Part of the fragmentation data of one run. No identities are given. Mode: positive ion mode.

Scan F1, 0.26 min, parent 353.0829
191.0391 100
200.0453 89
216.1233 81
272.0647 78
263.0594 77
279.0389 65
182.0349 52
97.0289 50
267.1362 50
150.0910 49
161.0284 46
158.9955 41
264.0777 40
177.0077 34
84.0820 33
315.1555 32
203.0410 31
261.0299 30
173.0277 29
183.0500 29
189.0078 28
237.0283 28
127.0406 26
201.0070 24
255.0720 24
170.9971 22
130.0872 21
198.1130 19
185.0334 19
219.0155 19
128.0711 19
245.0516 18
98.9748 18
268.1366 16
119.0175 16
207.0164 15

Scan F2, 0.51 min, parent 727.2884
274.0933 100
292.1032 35
197.0440 27
506.2444 19
399.1916 16
318.1285 15
204.0883 14
300.1166 13
167.0346 12
215.0538 11
275.0933 10
121.0285 10
417.2052 9
256.0793 9
186.0772 8
232.0808 8
214.0704 7
366.1388 7
179.0355 7
196.0584 6
290.1729 6
371.1876 6
507.2375 5
486.1939 5
126.0565 5
516.2009 5
178.0497 5
201.1235 5
293.1056 5
389.2041 5
199.0761 5
388.0760 5
138.0533 5
285.0646 5
470.2246 4
422.1903 4

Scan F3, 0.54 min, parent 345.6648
105.0340 100
163.0756 87
234.1229 28
230.1402 17
194.1161 16
110.0704 15
331.1750 12
164.0781 10
212.1308 9
235.1236 9
106.0373 9
301.1650 8
190.1338 8
221.1393 7
97.0290 7
86.0976 6
313.1652 6
329.1637 5
127.0414 5
128.1068 5
156.0716 5
143.1194 4
218.0892 4
301.0744 4
116.0742 4
176.1060 4
231.1411 4
109.0289 4
220.1109 4
236.1038 4
249.0705 4

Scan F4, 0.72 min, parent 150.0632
105.0345 100
95.0493 32
77.0399 22
106.0382 10
122.0189 3

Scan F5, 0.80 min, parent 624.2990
622.0296 100
540.0065 10
378.2032 6
477.9905 4
588.2770 3
558.0167 3
475.9934 2
455.9868 2
392.1923 2
379.2067 2
393.9717 2
415.9740 2
187.1078 2
426.2245 1
413.9800 1
408.2113 1
230.1390 1
444.2370 1
541.0085 1
331.9533 1
300.1925 1

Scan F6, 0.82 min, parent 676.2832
365.1366 100
337.1045 50
366.1404 18
163.0747 8
338.1086 4
187.0722 4
490.2148 4
377.1294 4
243.1014 3
217.0814 2
358.1541 2
245.0784 2
159.0777 2
365.0584 2
367.1465 2
274.0974 2
676.2743 2
360.1035 2
133.0612 2

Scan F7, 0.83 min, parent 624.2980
622.0292 100
540.0045 10
378.2019 9
477.9886 4
588.2769 4
558.0184 3
426.2230 3
475.9947 2
393.9701 2
392.1931 2
230.1392 2
455.9870 2
379.2066 2
187.1086 2
408.2131 2
415.9716 2
413.9776 2
194.1176 1
606.2899 1
331.9531 1
444.2350 1
261.1599 1
300.1928 1
589.2795 1
624.2997 1
541.0061 1
164.1069 1

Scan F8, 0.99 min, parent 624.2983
622.0304 100
540.0065 10
477.9895 4
558.0161 4
378.2043 3
475.9944 2
588.2784 2
393.9707 2
415.9727 2
455.9875 1
413.9756 1
392.1944 1
351.9583 1
541.0101 1
379.2110 1
230.1386 1

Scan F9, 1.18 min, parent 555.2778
309.1820 100
307.1661 31
339.1921 24
310.1854 21
375.2147 18
357.2043 16
150.0919 15
182.1164 13
373.1964 12
517.2424 11
230.1393 10
231.1729 10
355.1880 10
210.1139 9
337.1782 8
308.1660 8
392.1959 8
229.1545 7
216.1241 7
198.1127 7
519.2550 5
535.2518 5
164.1081 5
358.2068 4
116.0703 4
212.1280 4
340.1896 4
180.1026 4
378.1742 4
376.2185 3
337.1068 3
537.2639 3
311.1868 3
263.1750 3
213.1374 3
321.1805 3

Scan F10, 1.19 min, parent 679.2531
365.1368 100
337.1050 46
366.1402 19
338.1091 10
367.1415 2
339.1106 2
163.0788 1
367.1209 1
243.0965 1

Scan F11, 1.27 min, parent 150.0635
105.0353 100
95.0504 37
77.0386 14
106.0374 10
105.0097 3
96.0524 3
97.0102 3

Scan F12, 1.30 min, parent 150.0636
105.0359 100
95.0497 37
77.0396 18
106.0360 8
96.0522 4
150.0660 4

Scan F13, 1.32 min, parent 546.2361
337.1052 100
338.1084 17
233.0785 12
344.1816 5
227.1043 4
345.1885 3
339.1108 2
243.1355 2
199.1076 2
229.1201 2

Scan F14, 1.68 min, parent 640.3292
394.2344 100
277.1912 50
424.2450 49
305.1859 31
196.1341 25
395.2394 23
307.2038 21
230.1392 18
406.2385 18
164.1075 18
335.1954 16
279.2065 13
460.2664 13
425.2490 13
199.1803 12
392.1927 10
278.1941 10
194.1200 10
325.2115 10
227.1748 9
212.1279 9
281.1517 9
317.1857 8
343.2253 7
442.2549 7
289.1911 7
308.2050 6
604.3112 6
306.1913 5
396.2393 5
376.2276 5
326.2127 5
182.1179 5
311.1591 5
371.2234 5
487.2704 4

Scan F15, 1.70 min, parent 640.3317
394.2343 100
277.1922 64
424.2458 46
196.1339 29
305.1873 29
406.2346 25
230.1386 25
307.2021 22
395.2376 20
425.2500 15
335.1986 15
164.1073 15
194.1177 14
278.1959 14
392.1939 13
460.2671 11
281.1514 10
199.1810 10
325.2113 9
289.1911 8
227.1748 8
212.1294 8
622.3219 7
317.1851 6
316.2235 6
279.2092 6
407.2373 6
343.2210 6
442.2570 5
306.1909 5
371.2151 5
640.3314 5
311.1633 5
487.2676 5
197.1359 4
271.1658 4

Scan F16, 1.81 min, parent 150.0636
105.0355 100
95.0497 34
77.0384 26
106.0378 8
96.0536 4
99.0040 3

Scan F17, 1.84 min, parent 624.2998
622.0307 100
540.0069 10
477.9934 4
558.0182 3
263.1385 2
475.9939 2
235.1439 2
393.9691 2
455.9870 2
378.2051 2
415.9700 1
541.0057 1
413.9765 1

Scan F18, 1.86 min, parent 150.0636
105.0349 100
95.0496 25
77.0399 25
106.0394 6
78.0432 3
150.0648 3

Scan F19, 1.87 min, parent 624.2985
622.0307 100
540.0071 10
477.9926 4
558.0172 4
455.9878 2
475.9925 2
235.1443 2
378.2038 2
263.1387 2
415.9739 2
541.0126 2
393.9690 2
413.9775 2
331.9540 1

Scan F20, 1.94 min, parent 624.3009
622.0314 100
540.0074 11
477.9928 5
263.1397 4
558.0182 4
235.1442 3
378.2046 3
475.9962 2
393.9726 2
455.9914 2
415.9721 2
413.9750 1
293.1515 1
541.0128 1
265.1550 1
408.2153 1

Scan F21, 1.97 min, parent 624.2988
622.0308 100
540.0074 11
235.1450 4
263.1387 4
558.0193 4
477.9898 4
378.2029 4
475.9951 2
393.9712 2
265.1547 2
455.9871 2
541.0110 2
293.1499 1
415.9731 1
331.9569 1
413.9769 1
408.2151 1

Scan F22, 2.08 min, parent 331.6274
149.0604 100
105.0342 30
150.0643 10
106.0385 2
179.0041 1
149.0152 1

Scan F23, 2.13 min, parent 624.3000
622.0303 100
540.0073 10
235.1448 9
263.1398 9
378.2034 9
477.9906 4
558.0179 4
265.1554 4
293.1499 3
408.2139 3
393.9717 2
475.9933 2
154.0863 2
455.9879 2
283.1655 2
116.0708 2
301.1775 2
379.2083 2
237.1584 2
264.1432 2
236.1498 2
541.0109 2
413.9786 1
415.9731 1
445.2173 1
390.2051 1
331.9563 1

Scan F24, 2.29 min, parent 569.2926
323.1972 100
324.2018 25
353.2099 15
164.1083 13
371.2171 13
389.2293 10
217.1187 9
277.1927 8
245.1875 7
129.1016 7
210.1127 7
447.2362 6
196.1351 6
212.1295 6
533.2630 6
230.1406 5
186.1151 5
86.0972 5
354.2114 4
325.2080 4
178.1218 4
194.1175 3
551.2819 3
165.1116 3
436.1742 3
335.1917 3
278.1956 3
307.1385 2
390.2365 2
279.1350 2
197.1385 2
480.7545 2
372.2215 2
84.0824 2
392.1939 2
429.7269 2

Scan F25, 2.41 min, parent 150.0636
105.0351 100
95.0497 28
77.0395 15
106.0397 5

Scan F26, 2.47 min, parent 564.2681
323.1978 100
217.1199 39
196.1335 25
353.2097 23
389.2274 20
371.2199 20
164.1079 18
251.1262 15
199.1057 12
210.1152 12
337.1063 10
245.1896 10
230.1409 8
86.0980 8
392.1953 8
186.1150 8
552.2333 7
277.1913 7
212.1289 6
133.0618 5
218.1228 5
553.2319 5
70.0666 5
149.0629 5
194.1183 5
335.1944 4
353.1285 4
132.1007 4

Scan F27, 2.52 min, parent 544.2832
337.1065 100
213.1245 61
86.0992 19
332.1650 15
233.0784 15
338.1116 14
219.0815 14
268.1653 12
191.0846 12
229.1194 11
214.1261 9
300.1583 8
156.0765 6
213.0918 6
70.0676 5
155.0818 5
333.1750 4
201.1247 4
245.1139 4
385.2511 4
185.0819 4
116.0692 4

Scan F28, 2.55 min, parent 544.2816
337.1062 100
213.1244 47
219.0807 20
338.1097 14
233.0813 13
332.1655 10
191.0866 7
268.1669 7
116.0709 6
127.0869 6
300.1606 6
214.1255 6
86.0982 5
333.1652 3

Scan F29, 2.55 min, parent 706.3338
365.1383 100
213.1243 46
407.0632 17
494.2196 14
440.1877 14
366.1441 14
410.1764 12
476.2079 11
412.1949 11
327.1031 9
409.0672 7
297.0829 7
458.2066 7
345.1119 6
382.1801 6
477.2127 6
70.0641 5
317.1278 5

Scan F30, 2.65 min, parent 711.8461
588.7972 100
302.1367 83
589.2982 64
603.8038 46
604.3040 34
589.8013 22
129.1027 17
227.1039 17
436.1754 17
621.8143 15
500.2393 15
303.1399 15
182.1182 14
307.1301 13
199.1086 13
622.3149 13
604.8058 12
612.8062 12
279.1352 12
466.1833 11
216.1252 10
594.7993 9
319.1311 9
337.1395 9
229.1192 8
549.2573 8
613.3107 8
628.3311 8
448.1751 7
595.3020 7
703.3423 7
309.1446 6
70.0663 6
358.1656 6
180.1026 6
702.8400 6

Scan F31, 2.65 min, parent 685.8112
217.1199 100
245.1145 17
218.1213 12
560.2867 9
70.0668 7
560.7883 6
199.1092 5
575.2901 5
129.1039 4
593.3071 3
86.0984 3
436.1756 3
575.7984 3
307.1294 3
443.2199 3
561.2856 3
133.0618 2
216.1242 2
337.1143 2
246.1188 2
145.0501 2
649.2647 2
244.0947 2
355.1586 2
577.7601 2
219.1198 2
445.2311 2
279.1360 2
536.2482 2
595.2477 2
557.2786 2
577.2198 2
127.0406 2
330.2058 2
337.1441 2
683.3158 2

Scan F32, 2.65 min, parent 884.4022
217.1191 100
452.2058 39
668.3178 26
422.1952 26
866.3958 25
339.1198 21
330.2055 16
309.1101 14
638.3053 14
453.2086 11
650.2845 11
218.1232 11
669.3202 10
867.3948 10
884.4017 9
488.2269 8
408.1797 8
375.1404 8
423.1982 7
295.0942 7
311.1239 6
357.1313 6
639.3072 4
470.2197 4
632.2712 4
704.3377 4
651.2939 4
378.1670 4
231.1005 4
281.1154 4
560.3049 4
340.1263 4
424.2067 3
537.1970 3
274.0944 3
670.3190 3

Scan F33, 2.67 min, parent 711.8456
588.7981 100
302.1370 84
589.3002 79
603.8022 44
604.3050 30
589.7984 24
129.1029 23
436.1712 21
227.1029 19
182.1183 18
279.1352 16
307.1305 15
500.2373 14
199.1088 14
621.8158 13
594.7952 13
337.1426 12
612.8064 12
604.8073 11
613.3083 10
303.1406 10
216.1238 10
466.1885 9
622.3132 9
229.1182 8
628.3345 8
549.2622 8
201.1236 8
319.1295 8
205.0842 8
180.1039 7
448.1755 7
703.3419 7
145.0501 7
309.1462 7
70.0666 7

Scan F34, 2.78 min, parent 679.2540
365.1381 100
337.1061 45
366.1414 20
338.1112 11
217.1198 6
367.1429 4
497.1790 3
144.0652 2
391.0875 1
213.1216 1
116.0719 1
339.1196 1
337.0496 1
311.1211 1
186.0789 1
366.0868 1
243.1003 1

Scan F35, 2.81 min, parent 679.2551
365.1378 100
337.1070 48
366.1412 20
338.1088 9
367.1441 2
243.1015 1
204.0838 1
213.1289 1
339.1139 1

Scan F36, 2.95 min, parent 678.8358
365.1376 100
337.1063 49
366.1405 19
338.1089 9
367.1428 3
201.1267 2
129.1007 2
339.1153 2
148.0616 2
86.0981 2
116.0706 2
365.0455 2
261.1416 1
259.0947 1
149.0603 1
163.0745 1
243.1073 1
597.3199 1
147.0784 1

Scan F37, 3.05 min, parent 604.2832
357.1835 100
405.2052 26
387.1937 22
358.1866 22
279.1722 19
230.1195 18
120.0818 17
423.2162 16
369.1839 11
198.0924 11
567.2583 9
264.1241 9
210.1131 8
406.2094 6
388.1992 6
228.1032 6
311.1768 5
359.1916 5
424.2184 4
280.1737 4
207.0908 4
585.2673 3
246.1150 3
568.2650 3
339.1743 3
426.1783 3
231.1221 2
370.1841 2
145.0499 2
341.1867 2
171.0831 2
121.0847 2
407.2093 2
389.2039 2
132.1019 2
86.0985 2

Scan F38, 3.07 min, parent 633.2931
387.1929 100
388.1941 26
417.2042 16
150.0928 15
216.1241 15
309.1850 15
210.1133 14
213.1261 14
435.2148 13
418.2074 11
597.2752 9
293.1622 9
436.2127 7
313.1553 6
453.2232 6
615.2835 6
70.0663 5
217.1207 5
378.1786 5
134.0750 4
164.1053 4
182.1191 4
302.1395 4
311.1831 4
389.1995 4
337.1025 4
288.1319 4
379.1827 3
314.1536 3
149.0581 3

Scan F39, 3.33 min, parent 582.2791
267.1581 100
337.1067 23
268.1595 14
342.1853 9
216.1030 6
213.1256 5
343.1798 4
156.0802 4
582.2734 3
234.1150 3
144.0813 3
184.0782 3
265.1448 3
338.1042 2
301.1574 2

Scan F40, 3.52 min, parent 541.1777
263.0825 100
245.0706 59
541.1750 47
227.0592 19
264.0840 13
371.0833 9
539.3149 9
389.0940 8
419.1413 7
337.1091 7
372.0853 6
281.0877 6
267.0530 6
246.0779 5
419.2260 5
390.0991 4
209.0471 4
147.0521 3
420.1450 3

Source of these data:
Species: Homo sapiens
Instrument: maXis
Preparation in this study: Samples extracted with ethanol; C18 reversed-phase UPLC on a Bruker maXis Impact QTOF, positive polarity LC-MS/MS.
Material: feces
Method: C18 RP-UPLC maXis Impact positive mode
Clinical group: healthy late preterm infant
Accession: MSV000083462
